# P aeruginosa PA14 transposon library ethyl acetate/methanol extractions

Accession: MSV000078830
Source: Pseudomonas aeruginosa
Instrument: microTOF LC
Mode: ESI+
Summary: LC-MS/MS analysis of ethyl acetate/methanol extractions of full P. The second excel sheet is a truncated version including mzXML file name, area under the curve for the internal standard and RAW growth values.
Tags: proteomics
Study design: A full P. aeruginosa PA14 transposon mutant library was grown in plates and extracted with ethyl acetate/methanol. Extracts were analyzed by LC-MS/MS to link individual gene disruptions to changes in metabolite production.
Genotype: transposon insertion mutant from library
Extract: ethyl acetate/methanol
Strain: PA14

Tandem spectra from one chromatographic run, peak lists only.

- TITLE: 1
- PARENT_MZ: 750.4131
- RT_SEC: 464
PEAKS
709.3807,100% | 711.3787,53% | 710.3809,49% |
693.3444,15% | 617.5298,9% | 331.1462,9% |
283.2574,8% | 712.3878,8% | 694.3514,8% |
286.1611,7% | 490.1759,7% | 265.1731,6% |
655.3390,6% | 696.3445,5% | 403.1977,5% |
115.0161,5% | 157.0861,5% | 334.0755,5% |
521.2377,5% | 653.3290,5% | 667.2134,5% |
388.2297,4%

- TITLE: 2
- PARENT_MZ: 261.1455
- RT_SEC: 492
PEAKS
175.0632,100% | 188.0703,41% | 172.0878,35% |
151.0306,21% | 189.7868,16% | 146.0715,16% |
147.0716,16% | 176.0739,13% | 191.0886,13% |
144.0372,12%

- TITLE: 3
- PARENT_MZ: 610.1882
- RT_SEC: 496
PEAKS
355.0714,100% | 239.0942,37% | 299.0670,33% |
281.0529,32% | 357.0740,29% | 221.0878,28% |
356.0701,23% | 266.9992,23% | 415.0262,21% |
285.0118,19% | 147.0680,18% | 149.0462,16% |
400.9865,15% | 167.0570,13% | 268.0023,13% |
300.0679,13% | 456.9882,13% | 207.0369,12% |
301.0785,11% | 344.9617,11% | 282.0316,10% |
419.9991,9%

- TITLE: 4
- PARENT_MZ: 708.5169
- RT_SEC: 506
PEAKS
495.2638,100% | 663.4509,52% | 607.3961,50% |
551.3286,47% | 608.3932,34% | 439.2026,32% |
664.4573,28% | 552.3263,23% | 496.2742,21% |
491.5034,12% | 383.1414,9% | 553.3176,9% |
307.1093,8% | 472.3074,8% | 440.2124,8% |
363.1630,7% | 539.4030,7% | 372.1613,6% |
537.3916,6% | 447.0425,5%

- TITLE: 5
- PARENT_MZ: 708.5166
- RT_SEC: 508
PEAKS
495.2693,100% | 607.3936,83% | 551.3329,75% |
439.2024,74% | 552.3273,51% | 663.4551,35% |
496.2703,29% | 608.3957,22% | 664.4514,20% |
383.1449,17% | 440.2101,11% | 260.1604,10% |
546.6384,10% | 665.4806,10% | 203.0497,8% |
261.1586,8% | 553.3279,8% | 513.5796,7% |
509.6726,7% | 266.9690,6% | 226.9660,6% |
705.3917,5%

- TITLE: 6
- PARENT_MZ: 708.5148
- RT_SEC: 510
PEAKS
495.2676,100% | 607.3930,64% | 551.3284,55% |
439.2068,51% | 663.4512,42% | 552.3216,32% |
608.4003,26% | 496.2670,22% | 383.1423,16% |
440.2078,14% | 664.4697,11% | 327.0651,8% |
553.3408,7% | 687.4433,7% | 308.1208,6% |
222.2372,6% | 550.5035,6% | 384.1404,6% |
609.4006,5% | 168.0971,5% | 704.3915,5% |
705.4069,5%
